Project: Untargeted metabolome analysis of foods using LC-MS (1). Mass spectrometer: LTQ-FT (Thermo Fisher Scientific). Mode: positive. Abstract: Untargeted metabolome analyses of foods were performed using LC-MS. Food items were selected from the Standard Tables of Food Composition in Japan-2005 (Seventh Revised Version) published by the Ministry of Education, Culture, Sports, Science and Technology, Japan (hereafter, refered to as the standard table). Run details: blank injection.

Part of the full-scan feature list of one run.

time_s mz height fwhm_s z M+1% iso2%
4274 613.773 3.8e3 18 - - -
4274 424.927 3.4e3 27 - - -
4274 311.221 3.1e3 12 - - -
4274 394.580 2.8e3 25 - - -
4276 249.206 3.8e3 41 - - -
4277 690.511 5.8e3 12 - - -
4277 552.414 3.8e3 7 - - -
4277 424.937 3.2e3 12 - - -
4277 460.348 2.7e3 5 - - -
4277 297.242 2.6e3 21 - - -
4283 413.233 3.4e3 82 - - -
4283 297.242 3.0e3 14 - - -
4284 311.221 3.5e3 7 - - -
4284 327.271 3.0e3 10 - - -
4286 789.135 4.0e3 15 - - -
4286 392.287 2.9e3 29 - - -
4286 360.238 2.9e3 46 - - -
4286 424.922 2.9e3 14 - - -
4288 426.288 5.6e3 182 - - -
4288 1380.998 3.3e3 10 - - -
4288 920.687 2.8e3 14 - - -
4291 440.267 4.1e3 65 - - -
4291 422.293 3.1e3 47 - - -
4291 357.245 3.1e3 7 - - -
4294 789.143 4.7e3 12 - - -
4294 394.581 4.1e3 17 - - -
4294 424.932 3.9e3 10 - - -
4294 920.659 3.3e3 17 - - -
4294 376.287 3.3e3 82 - - -
4294 460.341 2.6e3 14 - - -
4296 378.285 2.8e3 52 - - -
4298 359.261 4.5e3 63 - - -
4298 552.415 4.2e3 22 - - -
4298 394.588 3.6e3 36 - - -
4301 1380.986 3.9e3 12 - - -
4303 552.421 4.0e3 19 - - -
4303 394.589 3.8e3 45 - - -
4305 613.797 6.2e3 12 - - -
4305 424.943 3.3e3 26 - - -
4307 327.271 3.9e3 26 - - -
4307 394.595 2.7e3 24 - - -
4308 311.221 3.6e3 18 - - -
4310 355.230 4.2e3 26 - - -
4312 789.174 4.2e3 10 - - -
4314 343.266 5.7e3 49 - - -
4314 460.340 2.9e3 18 - - -
4317 552.400 4.3e3 19 - - -
4317 394.573 3.3e3 33 - - -
4319 552.407 4.9e3 18 - - -
4319 1380.956 4.0e3 23 - - -
4319 424.931 3.9e3 23 - - -
4320 341.250 5.5e3 45 - - -
4320 460.332 2.7e3 28 - - -
4322 373.240 5.1e3 61 1 24 -
4322 920.664 3.0e3 20 - - -
4322 1104.785 3.0e3 23 - - -
4324 357.245 3.3e3 39 - - -
4326 392.287 3.4e3 37 - - -
4326 297.242 3.2e3 47 - - -
4328 552.414 5.0e3 26 - - -
4329 789.158 5.4e3 13 - - -
4329 404.200 4.2e3 21 - - -
4329 502.198 2.9e3 16 - - -
4331 795.334 6.4e3 14 1 46 -
4331 425.136 6.3e3 21 1 28 -
4331 811.309 6.2e3 18 1 53 -
4331 750.441 3.0e3 21 1 48 -
4333 690.500 6.2e3 11 - - -
4336 552.419 4.6e3 11 - - -
4336 327.271 4.0e3 35 - - -
4336 1104.801 3.0e3 19 - - -
4336 440.267 3.0e3 26 - - -
4338 373.240 5.0e3 29 - - -
4338 311.221 4.0e3 21 1 33 -
4338 460.349 3.0e3 19 - - -
4340 424.940 3.7e3 23 - - -
4342 613.802 5.9e3 10 - - -
4345 613.743 4.1e3 10 - - -
4345 690.461 3.8e3 5 - - -
4345 424.917 3.6e3 17 - - -
4347 613.760 6.1e3 9 - - -
4347 343.266 5.7e3 16 - - -
4347 394.564 3.5e3 15 - - -
4347 360.238 2.7e3 34 - - -
4347 378.284 2.7e3 19 - - -
4349 341.250 5.6e3 23 1 22 -
4349 297.242 2.9e3 9 - - -
4350 357.245 2.7e3 15 - - -
4352 311.221 4.0e3 15 - - -
4352 552.382 3.1e3 29 - - -
4352 422.293 2.9e3 10 - - -
4355 789.120 4.7e3 24 - - -
4355 355.230 4.3e3 29 - - -
4355 394.571 3.8e3 17 - - -
4357 408.277 6.1e3 22 - - -
4357 440.267 3.6e3 30 - - -
4357 376.287 2.7e3 33 - - -
4359 378.284 3.5e3 21 - - -
4359 390.267 3.5e3 15 - - -
4360 458.278 2.7e3 24 - - -
4364 327.271 4.3e3 16 - - -
4365 392.287 3.3e3 16 - - -
4365 422.293 3.0e3 11 - - -
4365 404.282 2.7e3 28 - - -
4369 359.261 5.2e3 43 - - -
4369 341.251 4.6e3 13 1 36 -
4370 920.669 5.5e3 14 - - -
4370 613.811 4.0e3 10 - - -
4372 343.266 5.0e3 16 - - -
4372 445.221 2.6e3 11 - - -
4373 413.232 5.8e3 13 - - -
4375 355.230 5.1e3 19 - - -
4375 563.244 3.8e3 9 - - -
4376 846.144 4.7e3 8 - - -
4376 254.093 3.8e3 10 - - -
4378 297.242 3.4e3 30 - - -
4380 431.243 6.5e3 15 - - -
4380 163.846 5.0e3 8 - - -
4381 562.363 6.4e3 10 - - -
4381 1351.443 6.0e3 13 - - -
4383 253.097 4.8e3 28 - - -
4384 253.075 5.3e3 23 - - -
4384 253.098 4.6e3 23 - - -
4384 690.447 4.3e3 16 - - -
4389 255.535 6.3e3 15 - - -
4389 506.145 6.0e3 14 - - -
4389 252.665 3.2e3 13 - - -
4390 252.545 4.5e3 7 - - -
4392 253.068 4.4e3 23 - - -
4392 253.104 3.7e3 16 - - -
4393 253.076 5.0e3 26 - - -
4395 368.273 6.0e3 31 - - -
4395 253.115 5.4e3 8 - - -
4395 505.173 5.0e3 26 - - -
4398 253.064 3.6e3 28 - - -
4399 327.271 6.4e3 13 - - -
4399 269.799 6.0e3 7 - - -
4401 856.123 3.4e3 16 - - -
4403 424.909 6.1e3 13 - - -
4403 269.796 5.8e3 7 - - -
4403 373.239 3.6e3 8 - - -
4404 163.848 2.9e3 14 - - -
4407 445.222 4.1e3 9 - - -
4410 341.250 5.6e3 6 - - -
4410 311.221 3.2e3 6 - - -
4412 355.229 3.8e3 19 - - -
4412 413.232 3.2e3 11 - - -
4413 408.277 4.8e3 12 - - -
4413 297.242 3.8e3 9 - - -
4413 378.248 2.7e3 9 - - -
4415 359.261 4.4e3 19 - - -
4417 613.798 3.4e3 13 - - -
4417 249.206 3.1e3 11 - - -
4418 373.240 4.4e3 15 - - -
4420 552.400 4.1e3 17 - - -
4420 311.221 3.5e3 12 - - -
4420 458.278 2.9e3 43 - - -
4422 408.277 4.9e3 17 - - -
4422 378.284 3.8e3 16 - - -
4422 357.245 2.8e3 21 - - -
4423 327.271 4.2e3 20 1 23 -
4425 297.242 3.6e3 12 - - -
4425 376.287 3.2e3 17 - - -
4427 552.380 5.2e3 7 - - -
4427 424.912 3.3e3 17 - - -
4427 1104.740 3.0e3 7 - - -
4427 460.319 2.6e3 8 - - -
4428 373.240 4.9e3 12 - - -
4432 311.221 4.9e3 13 - - -
4434 552.409 4.8e3 37 - - -
4434 460.342 3.1e3 29 - - -
4434 413.232 2.8e3 15 - - -
4435 394.579 3.8e3 22 - - -
4435 357.245 2.9e3 12 - - -
4437 690.524 3.5e3 14 - - -
4437 789.168 2.9e3 12 - - -
4437 552.426 2.8e3 15 - - -
4438 341.250 6.4e3 28 1 25 -
4440 440.267 3.8e3 74 - - -
4440 355.230 3.8e3 29 1 31 -
4440 422.293 3.0e3 53 - - -
4442 613.775 6.1e3 22 - - -
4442 394.574 3.5e3 24 - - -
4443 311.221 4.3e3 17 - - -
4443 297.242 3.1e3 10 1 25 -
4443 357.245 2.7e3 9 - - -
4445 1380.966 4.1e3 20 - - -
4447 341.250 6.0e3 33 - - -
4447 422.256 2.7e3 26 - - -
4447 413.232 2.7e3 15 - - -
4449 390.266 2.9e3 37 - - -
4451 789.150 5.2e3 22 - - -
4454 297.242 3.3e3 10 - - -
4454 360.274 3.1e3 63 - - -
4454 920.662 3.0e3 38 - - -
4456 394.579 3.5e3 24 - - -
4456 424.931 3.4e3 38 - - -
4456 357.245 3.1e3 15 - - -
4457 378.248 3.8e3 59 - - -
4459 613.795 6.1e3 21 - - -
4461 378.285 4.2e3 44 - - -
4464 327.271 4.9e3 80 - - -
4464 311.221 4.5e3 14 - - -
4466 552.397 4.1e3 12 - - -
4466 413.232 2.6e3 19 - - -
4469 297.242 3.6e3 17 - - -
4469 355.230 3.5e3 22 - - -
4469 920.625 2.8e3 15 - - -
4471 789.096 5.1e3 7 - - -
4471 552.375 4.6e3 7 - - -
4471 394.558 4.1e3 10 - - -
4471 424.909 3.5e3 15 - - -
4473 254.089 6.3e3 10 - - -
4473 613.759 6.2e3 14 - - -
4473 373.240 5.2e3 30 - - -
4473 311.221 5.1e3 26 - - -
4473 789.111 4.9e3 12 - - -
4473 502.168 2.6e3 14 - - -
4475 690.479 6.3e3 26 - - -
4475 552.385 4.1e3 12 - - -
4476 297.242 3.7e3 14 - - -
4478 357.245 3.0e3 21 - - -
4480 359.261 5.6e3 124 - - -
4480 690.517 4.2e3 14 - - -
4480 378.285 3.7e3 39 1 33 -
4482 424.928 3.0e3 9 - - -
4482 422.256 2.7e3 24 - - -
4482 789.160 2.6e3 12 - - -
4483 355.230 4.2e3 11 - - -
4483 394.560 3.0e3 12 - - -
4483 424.909 2.9e3 10 - - -
4485 552.406 4.3e3 32 - - -
4485 378.248 3.3e3 32 - - -
4487 360.274 3.3e3 40 - - -
4487 394.298 3.2e3 55 - - -
4487 413.233 3.1e3 39 - - -
4487 394.566 2.9e3 10 - - -
4489 297.242 3.9e3 11 - - -
4489 440.267 3.6e3 16 1 43 -
4490 613.771 5.7e3 7 - - -
4490 789.124 4.8e3 7 - - -
4492 424.932 3.7e3 19 - - -
4492 394.581 3.5e3 16 - - -
4492 422.293 3.2e3 14 - - -
4492 502.196 2.8e3 21 - - -
4494 408.277 6.2e3 113 - - -
4496 613.798 5.2e3 14 - - -
4496 690.518 5.0e3 11 - - -
4496 355.230 4.2e3 14 - - -
4496 552.420 3.5e3 11 - - -
4499 424.913 3.6e3 25 - - -
4501 424.927 4.0e3 23 - - -
4503 311.221 5.1e3 16 - - -
4503 297.242 3.8e3 14 - - -
4503 613.749 3.5e3 20 - - -
4505 355.229 3.9e3 9 - - -
4506 789.136 5.4e3 21 - - -
4506 460.340 2.8e3 37 - - -
4508 502.176 2.8e3 18 - - -
4510 552.392 5.1e3 19 - - -
4510 378.248 3.5e3 32 - - -
4510 394.569 3.1e3 41 - - -
4510 1104.744 2.9e3 25 - - -
4510 920.634 2.8e3 16 - - -
4512 394.576 3.7e3 25 - - -
4512 1104.770 2.9e3 20 - - -
4513 789.121 5.2e3 16 - - -
4515 297.242 3.8e3 10 1 32 -
4515 357.245 3.2e3 26 1 24 -
4515 460.331 2.7e3 7 - - -
4517 394.580 2.6e3 7 - - -
4519 254.089 4.3e3 12 - - -
4519 355.230 3.7e3 22 - - -
4520 249.206 4.0e3 155 - - -
4520 422.256 2.8e3 54 - - -
4522 392.287 3.7e3 77 - - -
4524 327.271 5.5e3 32 1 24 -
4524 424.947 3.2e3 7 - - -
4525 552.419 4.1e3 10 - - -
4527 424.935 3.6e3 17 - - -
4527 297.242 3.6e3 10 - - -
4532 257.193 2.8e3 13 - - -
4534 254.089 4.1e3 32 - - -
4534 394.559 3.2e3 13 - - -
4534 424.910 3.1e3 18 - - -
4535 297.242 3.8e3 8 - - -
4535 360.274 3.5e3 49 - - -
4539 440.267 4.3e3 45 - - -
4540 355.230 4.5e3 25 1 24 -
4542 327.271 5.5e3 8 1 25 -
4542 613.762 5.0e3 15 - - -
4542 378.248 3.5e3 81 1 31 -
4542 552.386 2.9e3 15 - - -
4542 920.634 2.7e3 10 - - -
4544 613.751 4.6e3 5 - - -
4545 297.242 4.2e3 37 - - -
4545 424.928 3.2e3 13 - - -
4545 394.577 2.8e3 13 - - -
4549 552.396 5.0e3 30 - - -
4549 1380.939 3.6e3 13 - - -
4549 390.266 2.8e3 28 - - -
4549 920.652 2.7e3 27 - - -
4550 311.221 5.3e3 45 - - -
4550 789.121 5.2e3 30 - - -
4550 424.922 3.8e3 13 - - -
4550 1104.763 2.9e3 13 - - -
4550 394.298 2.7e3 13 - - -
4550 460.331 2.7e3 12 - - -
4552 327.271 5.0e3 8 - - -
4552 365.272 2.7e3 39 - - -
4554 690.479 5.5e3 17 - - -
4554 394.570 3.5e3 52 - - -
4559 552.405 4.5e3 15 - - -
4559 394.581 3.7e3 8 - - -
4559 460.344 2.8e3 29 - - -
4560 413.233 3.2e3 70 - - -
4560 832.503 2.6e3 17 1 45 -
4562 789.159 2.8e3 8 - - -
4564 355.230 3.5e3 17 - - -
4564 422.293 3.5e3 25 - - -
4565 789.128 5.2e3 25 - - -
4565 360.274 4.0e3 51 - - -
4565 357.245 2.9e3 47 - - -
4567 449.148 3.3e3 29 - - -
4569 788.478 4.2e3 14 1 44 -
4569 392.287 2.7e3 25 - - -
4570 613.787 6.0e3 22 - - -
4572 552.414 3.9e3 10 - - -
4572 394.583 2.9e3 20 - - -
4572 424.936 2.8e3 12 - - -
4574 311.221 5.3e3 22 - - -
4574 355.230 3.6e3 25 - - -
4575 613.795 5.0e3 15 - - -
4577 373.240 6.0e3 91 - - -
4577 458.278 3.1e3 168 - - -
4577 424.932 2.6e3 7 - - -
4579 920.646 3.3e3 25 - - -
4579 249.205 2.8e3 7 - - -
4579 460.334 2.7e3 18 - - -
4579 502.179 2.7e3 43 - - -
4580 359.261 6.1e3 70 - - -
4580 1104.764 2.8e3 27 - - -
4582 394.298 3.0e3 38 - - -
4582 283.263 2.7e3 10 - - -
4584 369.224 2.7e3 33 - - -
4585 613.756 5.5e3 12 - - -
4585 690.473 5.0e3 10 - - -
4587 744.452 5.0e3 21 1 42 -
4587 357.245 3.4e3 33 - - -
4589 552.400 4.7e3 23 - - -
4589 789.135 4.6e3 10 - - -
4589 440.267 4.0e3 55 - - -
4589 424.927 3.3e3 18 - - -
4589 394.575 3.3e3 33 - - -
4592 789.111 5.3e3 13 - - -
4592 552.385 4.4e3 16 - - -
4592 394.564 3.1e3 13 - - -
4592 920.557 2.7e3 16 - - -
4594 373.240 5.7e3 26 - - -
4594 424.914 3.2e3 8 - - -
4594 920.628 2.7e3 13 - - -
4594 460.327 2.7e3 11 - - -
4595 700.426 5.5e3 21 1 37 -
4597 327.271 6.2e3 58 - - -
4597 311.221 5.6e3 12 1 27 -
4597 355.229 3.0e3 27 - - -
4598 297.242 5.1e3 21 - - -
4598 424.932 3.4e3 12 - - -
4600 1380.971 3.8e3 20 - - -
4603 789.149 4.9e3 18 - - -
4605 876.530 5.8e3 20 1 50 -
4605 424.938 3.8e3 13 - - -
4607 789.162 5.2e3 10 - - -
4607 552.416 4.4e3 17 - - -
4607 656.400 4.3e3 23 1 37 -
4607 552.425 3.8e3 15 - - -
4607 440.267 3.7e3 17 1 32 -
4607 283.263 2.9e3 20 - - -
4607 460.349 2.7e3 15 - - -
4608 392.287 3.1e3 45 - - -
4608 365.272 2.6e3 12 - - -
4610 920.676 2.8e3 16 - - -
4613 613.760 5.6e3 17 - - -
4615 440.267 5.1e3 25 - - -
4617 327.271 6.4e3 12 - - -
4617 297.242 4.0e3 17 - - -
4617 394.572 3.7e3 5 - - -
4618 612.373 3.2e3 12 - - -
4620 373.240 5.4e3 10 1 22 -
4620 552.404 5.0e3 7 - - -
4620 394.576 4.1e3 20 - - -
4620 424.928 3.8e3 13 - - -
4620 920.655 3.0e3 7 - - -
4622 394.298 3.8e3 45 1 27 -
4622 355.230 3.5e3 42 - - -
4622 460.337 3.3e3 8 - - -
4622 422.256 3.1e3 100 - - -
4623 690.483 6.3e3 5 - - -
4623 424.918 3.6e3 18 - - -
4623 394.568 3.2e3 8 - - -
